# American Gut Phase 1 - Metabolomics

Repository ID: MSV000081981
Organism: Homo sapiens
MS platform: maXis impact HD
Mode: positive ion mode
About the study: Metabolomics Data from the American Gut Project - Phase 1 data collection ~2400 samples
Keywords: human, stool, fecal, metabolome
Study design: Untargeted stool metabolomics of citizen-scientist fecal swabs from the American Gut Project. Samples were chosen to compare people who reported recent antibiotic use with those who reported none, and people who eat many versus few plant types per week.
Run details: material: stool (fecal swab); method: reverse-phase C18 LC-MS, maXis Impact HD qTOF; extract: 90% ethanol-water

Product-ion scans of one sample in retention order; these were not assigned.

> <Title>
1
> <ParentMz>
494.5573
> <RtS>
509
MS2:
494.5638:100;
491.4357:4;
478.1086:7;
422.7793:5;
420.1986:7;
417.2816:5;
386.3766:6;
372.2984:5;
325.3169:4;
317.3222:6;
312.3001:5;
311.2815:4;
307.2546:8;
285.1745:5;
267.1743:11;
150.1312:6;
98.9839:19;
89.0642:6

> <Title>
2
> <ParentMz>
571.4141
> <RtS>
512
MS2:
571.4176:25;
569.4052:100;
568.3756:3;
387.2729:3;
365.7350:4;
351.9284:3;
289.2424:6;
279.1855:4;
275.1087:4;
231.1988:6;
214.1517:7;
185.1331:7;
173.1512:6;
133.0803:3;
117.0891:4;
115.1100:16;
86.0586:4;
81.0275:6

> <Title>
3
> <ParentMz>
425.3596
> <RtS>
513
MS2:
425.3584:100;
423.3133:9;
379.3121:2;
165.0859:3;
130.1216:4;
123.1129:3;
100.0432:4

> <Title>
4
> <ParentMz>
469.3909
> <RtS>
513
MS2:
469.3845:100;
467.5309:6;
467.3311:32;
466.5320:17;
446.0793:2;
445.5057:2;
414.7896:1;
316.8506:1;
305.1268:1;
227.0649:2;
200.2370:2;
197.0763:2;
192.1948:2;
153.0040:2;
135.1158:2;
125.1296:2;
95.0814:3;
90.0607:2

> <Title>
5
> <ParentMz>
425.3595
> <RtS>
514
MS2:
425.3574:100;
423.7853:3;
423.3016:5;
411.3595:5;
405.3195:3;
387.0436:4;
381.3033:4;
369.3103:2;
366.1362:3;
293.8410:3;
282.2809:3;
239.2796:2;
202.1011:3;
176.1470:3;
149.0930:2;
145.1044:3;
87.0487:5;
85.0262:3

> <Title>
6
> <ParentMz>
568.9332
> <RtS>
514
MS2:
566.5676:33;
501.3544:15;
429.2917:16;
311.2994:35;
311.2194:19;
309.2766:18;
282.2772:17;
275.1062:20;
269.7152:24;
227.2020:34;
214.1536:18;
193.1368:17;
185.1353:53;
173.1521:97;
157.1199:23;
117.0918:43;
115.1114:100;
88.0464:15

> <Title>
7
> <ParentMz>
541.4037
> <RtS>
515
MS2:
541.4090:100;
539.6213:5;
538.5316:7;
538.1781:5;
479.4662:5;
313.2857:6;
283.2729:11;
282.2760:9;
282.1990:6;
271.8723:6;
263.0836:5;
241.1517:5;
226.0357:4;
177.1086:4;
145.0871:8;
117.0949:6;
103.0356:4;
95.0858:5

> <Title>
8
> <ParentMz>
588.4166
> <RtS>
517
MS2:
586.3959:8;
585.9113:12;
585.4229:23;
327.3561:9;
311.2979:13;
310.3089:8;
309.2843:8;
283.2580:7;
228.2034:20;
227.2003:100;
227.1736:9;
217.1790:7;
216.1285:8;
199.1672:19;
183.1705:9;
177.1097:10;
175.1318:9;
87.0439:18

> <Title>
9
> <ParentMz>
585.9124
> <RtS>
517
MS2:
585.9085:10;
583.9330:17;
583.4318:6;
582.9080:12;
582.4054:9;
567.1834:7;
558.0206:6;
525.4215:11;
345.3541:7;
309.2761:9;
301.2065:5;
255.2337:6;
227.2002:100;
199.1310:9;
151.0926:5;
121.0486:5;
89.0586:7;
81.0736:5

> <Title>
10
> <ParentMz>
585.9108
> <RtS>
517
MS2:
585.9054:18;
583.9338:4;
583.4320:9;
582.8949:6;
582.3965:4;
525.4146:4;
465.4019:4;
465.3456:3;
343.3366:4;
309.2773:5;
256.2359:4;
228.2044:14;
227.1997:100;
199.1717:9;
189.1298:3;
183.1763:4;
117.0873:4;
89.0574:7

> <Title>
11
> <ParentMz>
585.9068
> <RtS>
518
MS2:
585.9019:30;
583.4282:20;
577.4014:6;
465.3941:8;
405.3634:7;
345.2293:9;
311.2925:6;
255.2364:6;
228.2083:26;
227.2001:100;
215.1325:5;
199.1350:10;
183.1715:7;
161.1218:7;
159.0991:6;
117.0922:7;
117.0535:5;
89.0616:9

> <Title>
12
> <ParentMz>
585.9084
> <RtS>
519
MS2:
585.9036:30;
583.4300:9;
582.4030:5;
525.4232:4;
345.3465:6;
301.2006:7;
283.2581:5;
271.2268:4;
255.2334:9;
233.1742:8;
228.1959:9;
227.1999:100;
199.1676:5;
183.1724:8;
177.1148:10;
117.0917:10;
89.0580:5;
87.0417:8

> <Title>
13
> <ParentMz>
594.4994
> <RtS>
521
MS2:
594.4979:22;
592.4324:4;
591.4244:4;
591.3759:5;
578.4642:5;
577.4614:12;
392.9353:4;
340.3270:17;
339.3263:100;
339.2531:7;
327.3402:4;
311.3112:6;
310.3125:19;
309.3271:5;
249.2039:6;
230.8293:4;
227.1971:12;
133.0937:8

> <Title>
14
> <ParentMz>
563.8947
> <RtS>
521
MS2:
562.3260:24;
561.3807:10;
555.3857:8;
385.3094:6;
353.2346:6;
311.2951:18;
311.2513:6;
310.3087:19;
283.2746:12;
282.2801:14;
281.2932:8;
256.2340:6;
228.1999:14;
227.2014:100;
157.1194:6;
131.0717:6;
118.0889:6;
117.0559:6

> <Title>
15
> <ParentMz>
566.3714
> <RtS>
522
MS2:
566.3707:100;
564.4012:11;
563.9177:8;
563.3741:15;
555.4275:10;
549.5722:7;
389.2544:8;
324.2155:10;
312.3103:11;
311.2950:12;
311.1904:9;
310.3069:33;
282.2767:20;
237.1622:7;
227.2007:55;
195.1444:8;
151.0954:7;
117.0492:8

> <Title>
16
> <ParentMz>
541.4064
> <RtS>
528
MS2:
541.4094:100;
539.6107:10;
537.1146:7;
373.0775:9;
345.9769:7;
302.6990:8;
284.8692:13;
283.2805:9;
282.2745:8;
274.1744:10;
262.2422:12;
215.1083:7;
177.1103:8;
134.0884:7;
122.0960:10;
117.0889:7;
109.1020:12;
87.0447:7

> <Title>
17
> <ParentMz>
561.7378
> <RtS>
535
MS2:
559.3831:6;
351.7046:4;
332.2273:4;
327.3318:15;
311.3187:6;
310.3079:100;
309.3237:7;
299.3010:8;
283.2863:3;
282.2785:77;
281.2951:21;
242.2883:3;
239.1024:3;
227.1951:5;
173.1618:4;
124.0878:8;
98.9862:4;
81.0319:3

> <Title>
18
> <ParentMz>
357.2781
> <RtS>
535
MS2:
355.3315:80;
299.2209:61;
297.2585:78;
274.9721:47;
273.1819:45;
258.2378:45;
211.1445:73;
203.1786:67;
201.1447:41;
177.1636:65;
152.1495:59;
149.1328:100;
147.1171:63;
145.0987:47;
133.1003:57;
129.0694:69;
123.1165:67;
95.0839:51

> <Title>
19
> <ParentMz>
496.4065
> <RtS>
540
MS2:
496.4073:3;
494.7213:2;
494.5652:100;
494.2306:4;
478.2884:2;
475.4130:2;
454.3248:4;
437.3263:4;
437.2589:4;
436.3647:7;
435.3695:5;
380.3473:3;
323.8675:4;
283.1771:4;
267.1667:6;
261.1480:2;
98.9832:73;
87.0411:3

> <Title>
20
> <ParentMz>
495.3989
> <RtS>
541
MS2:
493.2289:6;
477.3845:7;
457.3391:6;
450.3638:9;
436.3576:15;
435.3591:43;
435.2891:6;
434.8751:6;
285.1871:9;
284.8114:6;
283.1710:5;
270.3156:7;
267.1679:17;
253.2346:6;
215.1611:8;
157.1195:11;
98.9832:100;
87.0428:9

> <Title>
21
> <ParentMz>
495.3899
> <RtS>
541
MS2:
493.4808:7;
481.4366:5;
457.3414:5;
436.3490:6;
435.3667:49;
374.3817:5;
284.8112:5;
267.1708:26;
256.2355:6;
255.2215:12;
228.9986:6;
177.0461:5;
153.0537:6;
117.0953:6;
116.9936:8;
98.9837:100;
98.9601:7;
87.0456:8

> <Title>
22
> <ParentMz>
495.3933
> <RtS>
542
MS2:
493.5500:10;
492.5441:10;
478.4611:7;
457.3384:11;
435.3589:18;
433.3309:6;
416.3858:6;
415.2711:6;
285.1819:6;
267.1762:18;
264.2643:5;
187.0335:5;
184.1370:5;
116.9959:5;
100.9850:8;
98.9841:100;
87.0437:6;
85.0993:6

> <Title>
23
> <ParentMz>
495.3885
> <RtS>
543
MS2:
493.3098:10;
493.2734:5;
492.5488:9;
446.9303:6;
439.3212:5;
435.3588:19;
384.2036:6;
363.2538:6;
320.7468:7;
308.1870:5;
267.1711:21;
256.2400:7;
239.1769:6;
149.1300:6;
116.9893:6;
100.9862:4;
98.9840:100;
87.0440:6

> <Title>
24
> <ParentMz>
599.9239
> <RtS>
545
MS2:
599.9201:31;
597.9321:18;
597.4213:12;
596.8611:9;
500.3331:11;
255.2284:54;
228.2031:16;
227.2003:100;
221.1259:8;
199.1675:11;
186.1223:9;
177.1058:8;
171.1348:8;
133.0856:8;
123.1175:8;
117.0886:20;
115.0805:9;
89.0451:8

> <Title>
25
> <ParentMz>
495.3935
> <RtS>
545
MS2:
493.5536:5;
493.2941:7;
493.2405:5;
492.4271:9;
492.2972:9;
463.1892:9;
457.3413:6;
435.3619:26;
283.1757:7;
267.1714:23;
261.1632:5;
255.2240:7;
241.2152:7;
184.8760:6;
121.0118:6;
116.9964:11;
98.9833:100;
87.0435:11

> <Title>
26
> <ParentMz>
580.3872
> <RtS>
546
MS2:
580.3900:100;
578.4067:23;
577.8987:12;
487.3285:9;
458.3193:7;
380.2401:11;
324.2219:8;
295.2180:8;
283.2605:12;
282.2851:15;
255.2315:21;
233.1760:12;
227.1996:26;
185.1560:8;
175.1315:7;
171.1405:8;
117.0901:11;
101.0971:12

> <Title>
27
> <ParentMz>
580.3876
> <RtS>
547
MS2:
580.3907:100;
578.4318:13;
577.9156:20;
487.3313:13;
407.2957:10;
368.1344:10;
330.2217:11;
310.3117:10;
296.2573:10;
283.2666:20;
282.2788:23;
258.1686:15;
255.2316:14;
244.1694:16;
227.2003:70;
186.1097:10;
117.0899:18;
81.0287:10

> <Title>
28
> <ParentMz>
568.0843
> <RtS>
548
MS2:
566.5697:34;
566.3431:4;
565.5684:64;
327.3379:26;
312.3119:4;
311.3130:22;
310.3105:100;
309.3242:12;
301.6756:3;
299.3040:28;
291.2168:3;
283.2775:22;
282.2776:97;
281.2977:18;
255.2350:5;
175.1313:9;
117.0900:6;
97.0993:4

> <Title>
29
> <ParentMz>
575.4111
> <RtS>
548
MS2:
573.4121:12;
573.3595:17;
572.4344:17;
506.3361:14;
315.2206:12;
262.1995:11;
255.2296:16;
233.1755:34;
227.1988:21;
215.1438:20;
204.1547:16;
186.1237:49;
175.1312:40;
117.0901:100;
115.0746:17;
101.0920:15;
99.0806:14;
81.0289:14

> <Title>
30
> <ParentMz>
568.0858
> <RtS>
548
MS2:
566.5716:42;
565.5670:74;
565.3503:4;
407.2874:4;
327.3424:14;
311.3083:11;
310.3095:100;
309.3294:7;
299.3071:21;
283.2818:23;
282.2768:74;
281.2937:10;
255.2305:6;
233.1769:9;
227.1998:5;
204.1529:4;
175.1292:10;
117.0883:10

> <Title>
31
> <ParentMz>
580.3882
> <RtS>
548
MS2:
580.3834:100;
578.3940:15;
577.9206:14;
496.8427:14;
424.3326:11;
349.3475:11;
324.2895:14;
310.3082:15;
255.2320:24;
244.2023:14;
233.1719:16;
230.1447:11;
228.2024:15;
227.1986:19;
206.8078:11;
135.1163:12;
117.0876:44;
89.0625:13

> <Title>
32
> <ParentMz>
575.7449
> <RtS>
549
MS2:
573.3648:39;
349.2540:11;
291.2118:16;
291.1795:14;
270.7055:14;
244.1635:32;
233.1743:43;
227.1999:19;
215.1463:21;
186.1231:12;
175.1334:85;
157.1019:12;
146.1112:14;
137.1046:14;
118.0909:12;
117.0909:100;
115.0738:11;
99.0792:13

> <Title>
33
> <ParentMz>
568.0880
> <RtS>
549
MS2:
566.5652:28;
565.5661:90;
328.3423:5;
327.3365:21;
311.3136:24;
310.3091:75;
309.3283:14;
300.3081:10;
299.3077:25;
284.2808:7;
283.2835:21;
282.2782:100;
281.2976:20;
233.1697:4;
175.1333:15;
146.1109:8;
117.0901:17;
101.0938:5

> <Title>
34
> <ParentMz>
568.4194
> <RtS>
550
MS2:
566.5704:42;
565.5649:69;
328.3436:10;
327.3373:20;
311.3166:20;
310.3096:100;
309.3254:14;
300.3043:9;
299.3095:12;
283.2799:14;
282.2776:97;
281.2927:7;
233.1696:4;
227.2010:4;
175.1321:8;
146.1123:7;
117.0900:14;
108.0878:4

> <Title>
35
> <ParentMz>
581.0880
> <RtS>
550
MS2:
579.5569:24;
578.4391:25;
561.4792:33;
447.2770:20;
368.3618:52;
367.3577:41;
310.3083:20;
291.2164:20;
283.2594:31;
280.2295:35;
279.2317:55;
255.2263:30;
186.1278:42;
166.0785:20;
157.1060:19;
133.0866:31;
117.0900:100;
81.0307:36

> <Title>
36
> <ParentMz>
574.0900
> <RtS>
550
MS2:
571.4195:33;
389.2513:14;
377.3212:12;
367.3562:20;
273.1846:14;
270.3188:13;
262.7057:12;
262.2029:11;
251.1844:11;
233.1717:51;
215.1433:44;
186.1225:22;
175.1341:44;
157.0974:12;
133.0833:14;
117.0900:100;
101.0938:11;
99.0788:13

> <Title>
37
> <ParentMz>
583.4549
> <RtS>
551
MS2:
583.4565:100;
581.5547:5;
581.4337:11;
580.8868:7;
580.5405:6;
580.3885:10;
429.2848:4;
311.2972:5;
282.2751:6;
280.2367:5;
279.2286:4;
233.1694:5;
204.1467:6;
186.1240:5;
138.1028:5;
117.0886:22;
108.0701:5;
81.0306:5

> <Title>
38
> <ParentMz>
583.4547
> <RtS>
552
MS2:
583.4502:85;
581.4380:100;
580.5154:4;
564.5403:4;
389.2604:6;
379.7457:4;
377.8652:5;
313.1938:8;
311.2970:5;
283.2574:5;
280.2299:4;
267.9922:5;
233.1785:4;
231.1627:4;
215.1447:8;
177.1116:7;
175.1346:6;
117.0842:5

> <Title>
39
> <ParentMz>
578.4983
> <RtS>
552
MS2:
576.4918:10;
575.4215:17;
575.3748:19;
561.4893:8;
368.3526:16;
367.3522:19;
331.2109:10;
282.2729:9;
255.2339:10;
244.1615:15;
228.2048:13;
227.1979:100;
221.1554:11;
186.1238:26;
185.1146:8;
183.2317:10;
175.1316:30;
117.0891:38

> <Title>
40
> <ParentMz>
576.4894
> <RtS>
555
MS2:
573.3564:9;
559.4538:12;
545.3482:5;
456.8189:5;
447.2842:5;
331.2006:5;
263.1848:5;
255.2300:11;
233.1767:14;
228.2016:22;
227.1983:100;
227.0774:5;
204.1434:7;
186.1202:9;
175.1351:14;
147.1190:5;
117.0900:18;
87.0421:9

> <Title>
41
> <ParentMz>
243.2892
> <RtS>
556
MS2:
243.2911:100;
226.1796:17;
200.1499:20;
163.1488:26;
156.0696:18

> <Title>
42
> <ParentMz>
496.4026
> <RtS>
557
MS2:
494.5678:100;
493.7594:5;
492.5513:3;
468.3930:4;
457.3503:6;
435.3600:17;
413.7044:4;
393.3751:4;
286.1756:4;
283.3099:5;
268.1717:7;
267.1690:14;
204.1317:4;
188.0379:4;
145.0869:3;
99.0801:3;
98.9827:57;
87.0392:3

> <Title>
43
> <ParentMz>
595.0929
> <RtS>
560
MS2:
311.2968:15;
310.3083:28;
292.2231:10;
291.2116:15;
262.1913:24;
253.1885:11;
244.1633:26;
233.1732:55;
215.1472:19;
211.1485:10;
186.1233:29;
175.1339:25;
173.1213:11;
159.1413:16;
157.1130:12;
117.0896:100;
87.0423:19;
81.0317:9

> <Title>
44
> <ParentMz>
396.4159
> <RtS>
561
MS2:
396.4186:100;
394.4000:11;
380.3117:10;
379.3018:7;
377.3552:5;
331.8602:12;
200.1985:6;
152.1102:8;
118.0280:6;
90.9767:11

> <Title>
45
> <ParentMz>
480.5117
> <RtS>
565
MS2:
480.5175:100;
478.2739:3;
465.3491:3;
459.1180:4;
421.3506:8;
394.3557:4;
315.2339:3;
257.1388:6;
256.2601:4;
228.2310:4;
227.2036:6;
204.1268:5;
177.1089:6;
133.0859:4;
98.9839:9;
89.0473:6;
87.0391:4

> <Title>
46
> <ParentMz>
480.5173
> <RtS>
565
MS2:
480.5149:100;
466.3701:4;
464.4007:5;
380.4268:4;
343.6953:4;
337.1697:5;
311.2949:4;
311.1299:4;
283.2639:4;
268.0556:8;
256.2636:13;
229.2319:4;
228.2330:6;
227.7736:4;
211.2220:4;
203.1270:5;
175.1326:8;
98.9883:6

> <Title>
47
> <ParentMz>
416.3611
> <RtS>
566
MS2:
416.3636:100;
396.2869:5;
350.3615:5;
271.1459:5;
243.1928:5;
219.1349:6;
192.1025:6;
191.1080:12;
177.0872:17;
175.1208:6;
165.0863:11;
162.0609:5;
161.0932:4;
152.0791:7;
151.0744:95;
150.0597:6;
137.0594:5;
122.0671:6

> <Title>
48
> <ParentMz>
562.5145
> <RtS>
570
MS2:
560.5148:13;
560.3813:26;
559.3815:71;
545.5012:10;
544.5116:55;
534.7571:15;
515.3137:20;
327.3373:19;
310.3149:64;
283.2777:11;
282.2786:100;
281.2961:16;
276.2104:10;
264.2653:39;
262.2489:14;
252.2661:16;
137.1336:11;
81.0676:13

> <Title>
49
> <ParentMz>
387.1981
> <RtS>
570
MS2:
387.1967:100;
385.3519:17;
385.3022:9;
385.2541:19;
371.2369:8;
343.1873:5;
341.1982:15;
339.3466:7;
329.1881:6;
273.2219:6;
272.2051:9;
270.2456:6;
203.1495:6;
169.1524:9

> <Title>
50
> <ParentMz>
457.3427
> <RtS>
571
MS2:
457.3379:100;
455.3568:10;
441.3194:7;
425.3379:4;
412.2800:5;
411.2661:5;
403.2234:5;
299.8779:5;
289.1524:8;
152.9625:6;
135.1174:6;
131.0496:6

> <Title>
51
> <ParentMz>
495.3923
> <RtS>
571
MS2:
493.2300:5;
457.3384:7;
436.3678:4;
435.3644:14;
434.2460:4;
406.9564:5;
285.1629:4;
268.1849:5;
267.1707:19;
261.1674:4;
242.1312:5;
241.1704:3;
202.7905:3;
199.1698:7;
99.0784:5;
98.9839:100;
87.0415:10;
80.9706:4

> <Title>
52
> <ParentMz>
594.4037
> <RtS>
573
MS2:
594.4122:100;
592.5231:17;
592.4180:36;
591.9302:13;
591.3679:16;
578.5126:13;
578.3707:13;
553.4460:13;
355.2513:12;
327.3375:19;
310.3077:29;
283.2869:12;
283.2565:16;
255.2311:22;
228.2127:13;
227.1967:37;
227.1273:13;
175.1304:17

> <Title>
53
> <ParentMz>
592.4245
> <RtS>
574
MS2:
573.3994:73;
464.2739:53;
425.9459:50;
366.2739:45;
327.3404:50;
311.3068:55;
310.3064:42;
309.2727:47;
283.2633:67;
283.2227:45;
256.9757:58;
255.2319:88;
230.2186:52;
227.1992:100;
225.0435:53;
214.8264:81;
167.1113:56;
89.0602:45

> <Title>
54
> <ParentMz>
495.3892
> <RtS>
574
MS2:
492.8192:5;
492.5479:5;
486.4177:5;
457.3415:9;
437.3717:7;
436.3576:5;
435.3604:19;
298.0306:4;
284.8228:5;
267.1792:4;
208.8897:5;
203.1268:6;
153.1441:5;
152.9996:6;
121.0159:6;
116.9956:12;
98.9836:100;
81.0688:5

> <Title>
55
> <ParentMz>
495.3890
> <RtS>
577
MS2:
493.5575:6;
493.4348:6;
450.2568:5;
436.3865:7;
436.3538:5;
435.3583:17;
295.1887:5;
267.1690:33;
203.1352:10;
197.1223:7;
162.0834:5;
119.0794:8;
116.9918:7;
100.9422:6;
99.1161:5;
98.9840:100;
87.0432:14;
85.1029:6

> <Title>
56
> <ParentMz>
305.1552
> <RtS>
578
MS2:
305.1570:100;
303.1491:6;
233.1591:5;
204.9425:8;
80.0482:8

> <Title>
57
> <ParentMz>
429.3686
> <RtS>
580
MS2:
429.3707:100;
427.3748:11;
427.3014:74;
233.1535:15;
232.1783:9;
219.1402:9;
191.1431:11;
191.1067:20;
189.1211:10;
173.1272:8;
165.0900:79;
165.0617:11;
164.0788:11;
163.1110:11;
150.1058:9;
121.0639:9;
85.0982:9;
83.0867:9

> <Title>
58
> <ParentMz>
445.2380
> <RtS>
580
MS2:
445.2406:100;
443.3346:19;
443.2906:28;
427.3484:4;
399.2363:5;
357.1861:4;
290.0987:7;
268.9735:4;
165.0346:6;
133.1010:7;
125.1288:10

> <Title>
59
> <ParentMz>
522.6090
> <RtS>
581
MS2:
520.4125:54;
504.3191:88;
503.3039:63;
502.4868:51;
473.5253:80;
463.2668:59;
462.4543:85;
416.0273:63;
295.0700:100;
268.3150:61;
256.2519:44;
242.2841:61;
227.1973:59;
199.1756:68;
190.8648:66;
161.1167:59;
98.9831:93;
87.0592:61

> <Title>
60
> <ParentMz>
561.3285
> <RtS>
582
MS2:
561.3235:100;
559.4998:6;
559.3803:96;
559.2800:13;
558.3662:7;
541.5736:4;
517.2979:6;
470.3262:6;
436.3655:4;
360.0688:6;
310.3071:17;
282.2732:25;
281.2839:4;
201.1655:5;
125.0915:8;
124.0887:16;
98.9831:5;
87.0434:6

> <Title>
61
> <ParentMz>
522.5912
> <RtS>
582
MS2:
520.5976:21;
520.3112:18;
519.3163:20;
511.5732:16;
509.3728:17;
503.4117:22;
479.3224:100;
402.9865:17;
351.3285:19;
284.2979:19;
270.3179:14;
231.0981:27;
227.1957:30;
199.0963:22;
191.9031:25;
190.8954:19;
177.1125:29;
98.9824:22

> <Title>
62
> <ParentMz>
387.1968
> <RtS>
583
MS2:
387.1991:100;
385.3029:13;
385.2547:12;
385.1953:8;
377.0299:9;
341.1912:5;
283.1573:8;
273.2500:9;
225.2061:11;
219.0070:11;
169.0732:10;
154.1299:8

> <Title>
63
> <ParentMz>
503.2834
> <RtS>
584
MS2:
503.2825:100;
501.3830:13;
501.3293:15;
486.3600:6;
459.2832:6;
458.2764:5;
457.2733:5;
457.1969:7;
415.2225:6;
414.2755:7;
399.2278:6;
266.1787:6;
227.0832:14;
195.0593:5;
179.1781:8;
172.1386:6

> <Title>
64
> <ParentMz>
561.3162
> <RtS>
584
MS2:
561.3208:57;
559.5178:32;
559.3855:100;
559.2993:18;
547.3273:6;
546.3850:6;
516.3344:7;
502.7272:5;
480.3199:5;
401.2455:6;
310.3099:10;
282.2793:10;
281.2988:12;
227.1928:7;
125.0555:6;
124.0834:13;
117.0892:6;
103.0382:8

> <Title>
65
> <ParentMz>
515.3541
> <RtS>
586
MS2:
515.3505:100;
513.3636:8;
513.2639:11;
512.3612:7;
497.3208:8;
489.7894:5;
472.3353:6;
470.3118:7;
447.0902:10;
386.9959:8;
298.0582:10;
258.0497:7;
176.9538:7;
98.9827:11

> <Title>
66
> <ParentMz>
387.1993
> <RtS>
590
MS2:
387.1971:100;
385.2700:26;
342.1972:6;
342.0797:7;
341.1927:14;
319.1577:9;
295.1833:14;
283.2700:8;
181.1565:9

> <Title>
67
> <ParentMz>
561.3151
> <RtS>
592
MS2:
561.3223:65;
559.5143:6;
559.3791:100;
559.2903:5;
558.4050:4;
549.0444:5;
516.3323:6;
357.1839:4;
337.7675:5;
310.3112:9;
299.1425:3;
282.2791:6;
281.2944:3;
124.0910:5;
123.1189:4;
98.9811:4;
89.0574:5;
87.0449:5

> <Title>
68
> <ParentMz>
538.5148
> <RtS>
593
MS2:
536.6072:19;
521.5140:27;
520.5098:54;
502.5000:16;
495.4127:7;
490.5138:8;
481.2443:8;
355.0681:8;
299.2859:8;
282.2776:33;
281.2916:6;
265.2687:23;
264.2674:100;
252.2760:8;
147.1005:7;
101.0613:8;
87.0428:7;
80.0609:7

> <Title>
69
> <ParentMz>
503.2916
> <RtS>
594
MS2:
501.3749:57;
501.3088:71;
501.2093:40;
500.9601:38;
500.4114:51;
484.2732:49;
472.8034:40;
457.2747:100;
444.2697:35;
399.1642:38;
353.2373:29;
343.1714:43;
337.0146:35;
312.3026:58;
264.2669:28;
222.9756:46;
107.9681:69;
87.0431:31

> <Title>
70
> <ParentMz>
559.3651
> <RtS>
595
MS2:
557.4113:88;
557.2785:60;
556.4092:94;
539.2825:42;
516.3242:56;
515.3154:100;
508.4065:54;
403.1531:40;
312.3006:52;
285.1768:38;
264.2737:40;
255.2303:38;
203.0623:40;
175.1501:67;
124.0764:44;
124.0355:48;
118.0881:56;
87.0426:40

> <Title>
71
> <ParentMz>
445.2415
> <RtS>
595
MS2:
445.2401:100;
443.3329:28;
443.3037:31;
428.2437:5;
425.3201:4;
400.2447:12;
399.2344:23;
353.2190:5;
295.1877:5;
252.1312:7;
107.9718:9

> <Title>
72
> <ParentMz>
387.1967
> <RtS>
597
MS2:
387.1956:100;
385.4581:7;
385.2606:27;
385.2152:5;
342.1957:13;
341.1919:28;
331.1734:11;
319.1798:8;
205.1577:8

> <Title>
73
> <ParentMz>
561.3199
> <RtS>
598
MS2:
561.3265:95;
559.5219:9;
559.4596:8;
559.3807:100;
558.3948:5;
557.8454:7;
547.5372:5;
546.5287:10;
513.2336:6;
473.2682:5;
469.3093:4;
327.3273:5;
310.3123:7;
306.2647:5;
282.2698:13;
264.2665:51;
211.1863:6;
124.0868:7

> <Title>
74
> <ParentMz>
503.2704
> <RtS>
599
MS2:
501.5426:38;
501.4825:32;
501.3395:64;
500.0172:23;
484.4436:23;
457.2796:100;
175.1227:34;
87.0462:25
